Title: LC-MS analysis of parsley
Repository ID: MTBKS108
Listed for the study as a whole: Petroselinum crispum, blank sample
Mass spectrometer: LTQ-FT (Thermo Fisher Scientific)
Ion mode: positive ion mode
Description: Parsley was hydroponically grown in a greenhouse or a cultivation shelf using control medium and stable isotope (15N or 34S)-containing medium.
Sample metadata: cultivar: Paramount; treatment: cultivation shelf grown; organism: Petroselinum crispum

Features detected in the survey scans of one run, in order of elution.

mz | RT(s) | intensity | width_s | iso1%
614.2870 | 4697 | 4.9e4 | 19 | -
552.8631 | 4697 | 4.3e4 | 19 | -
739.4177 | 4699 | 7.2e4 | 19 | 48
342.2142 | 4701 | 4.2e4 | 15 | -
552.8874 | 4701 | 3.8e4 | 11 | -
614.3064 | 4705 | 4.0e4 | 29 | -
691.1033 | 4714 | 3.7e4 | 49 | -
614.3230 | 4714 | 3.7e4 | 22 | -
614.3160 | 4724 | 4.5e4 | 35 | -
234.1489 | 4734 | 5.4e4 | 24 | 16
193.1222 | 4736 | 5.7e4 | 12 | 18
614.2936 | 4736 | 5.3e4 | 22 | -
691.0813 | 4736 | 4.4e4 | 32 | -
691.0731 | 4738 | 3.8e4 | 22 | -
552.8605 | 4740 | 3.8e4 | 12 | -
493.3369 | 4742 | 5.7e4 | 20 | 26
677.3719 | 4744 | 7.6e4 | 22 | 29
693.3455 | 4744 | 6.5e4 | 20 | 37
637.3792 | 4746 | 1.3e5 | 18 | 35
614.3137 | 4748 | 3.9e4 | 8 | -
614.3037 | 4750 | 3.7e4 | 18 | -
955.5797 | 4776 | 8.2e4 | 16 | 52
234.1850 | 4786 | 5.2e4 | 12 | -
614.3031 | 4786 | 4.1e4 | 36 | -
552.8740 | 4786 | 3.9e4 | 36 | -
573.1751 | 4790 | 4.6e4 | 38 | 42
599.4088 | 4800 | 1.2e5 | 22 | 41
235.1875 | 4800 | 4.4e4 | 12 | 14
614.2809 | 4802 | 4.2e4 | 14 | -
614.2916 | 4804 | 3.8e4 | 24 | -
614.3108 | 4814 | 5.6e4 | 12 | -
691.0961 | 4814 | 4.7e4 | 34 | -
234.1853 | 4828 | 4.4e4 | 16 | -
532.3479 | 4838 | 9.6e4 | 20 | 36
553.2773 | 4838 | 5.1e4 | 20 | 31
537.3033 | 4838 | 4.4e4 | 20 | 32
497.3107 | 4840 | 1.2e5 | 20 | 29
353.2685 | 4840 | 5.7e4 | 20 | 22
515.3213 | 4842 | 6.8e4 | 20 | 26
200.2005 | 4850 | 3.9e4 | 23 | -
655.3896 | 4856 | 1.3e5 | 19 | 31
672.4163 | 4856 | 8.3e4 | 21 | 29
200.2009 | 4858 | 4.8e4 | 15 | 12
1039.6740 | 4885 | 4.8e4 | 18 | -
552.8878 | 4893 | 3.7e4 | 17 | -
520.3280 | 4895 | 1.4e5 | 24 | 26
598.3170 | 4895 | 3.7e4 | 18 | 26
832.6248 | 4899 | 5.7e4 | 23 | 56
614.3158 | 4899 | 4.2e4 | 18 | -
651.1555 | 4901 | 7.2e4 | 46 | -
614.2861 | 4901 | 4.9e4 | 13 | -
204.1016 | 4901 | 4.8e4 | 27 | 20
552.8608 | 4901 | 4.3e4 | 19 | -
691.0685 | 4901 | 4.3e4 | 17 | -
341.2505 | 4901 | 4.1e4 | 37 | 21
614.2973 | 4904 | 6.1e4 | 11 | -
552.8694 | 4904 | 5.4e4 | 29 | -
691.0834 | 4904 | 5.0e4 | 29 | -
327.2713 | 4908 | 5.6e4 | 36 | -
287.0913 | 4910 | 4.3e4 | 21 | -
614.3089 | 4912 | 5.9e4 | 24 | -
204.1019 | 4912 | 5.2e4 | 13 | -
552.8798 | 4912 | 5.0e4 | 22 | -
691.0984 | 4912 | 4.7e4 | 32 | -
691.1187 | 4916 | 4.2e4 | 17 | -
552.8986 | 4916 | 3.7e4 | 21 | -
517.1855 | 4918 | 1.1e5 | 19 | 36
614.3219 | 4918 | 4.9e4 | 11 | -
691.1109 | 4918 | 4.3e4 | 21 | -
552.8911 | 4918 | 4.2e4 | 11 | -
633.4148 | 4923 | 4.9e4 | 17 | 39
614.3301 | 4923 | 4.2e4 | 19 | -
599.4093 | 4925 | 3.9e4 | 29 | 38
482.3240 | 4931 | 4.9e4 | 25 | 24
246.1853 | 4933 | 3.7e4 | 14 | 19
472.2176 | 4948 | 3.7e4 | 11 | -
271.0964 | 4952 | 5.2e4 | 21 | 20
887.4919 | 4956 | 5.2e4 | 24 | 62
456.2437 | 4956 | 5.1e4 | 30 | 13
251.2006 | 4958 | 6.9e4 | 26 | 20
614.3172 | 4958 | 5.0e4 | 17 | -
882.5361 | 4960 | 7.4e4 | 21 | 66
691.0926 | 4960 | 5.6e4 | 15 | -
903.4558 | 4962 | 1.1e5 | 22 | 68
614.3076 | 4962 | 6.8e4 | 15 | -
552.8817 | 4962 | 6.1e4 | 23 | -
691.1013 | 4962 | 5.1e4 | 24 | -
919.4286 | 4962 | 4.2e4 | 21 | 56
502.6210 | 4962 | 4.1e4 | 16 | -
395.2192 | 4964 | 1.3e5 | 20 | 25
859.4071 | 4964 | 8.6e4 | 21 | 52
745.4677 | 4964 | 4.7e4 | 15 | 52
858.3996 | 4964 | 4.0e4 | 22 | -
552.8631 | 4966 | 5.7e4 | 11 | -
691.0788 | 4966 | 5.4e4 | 56 | -
411.1931 | 4966 | 3.9e4 | 22 | 34
502.6046 | 4966 | 3.7e4 | 11 | -
767.4495 | 4968 | 9.5e4 | 20 | 48
371.2216 | 4968 | 5.1e4 | 20 | 25
552.8862 | 4969 | 5.5e4 | 21 | -
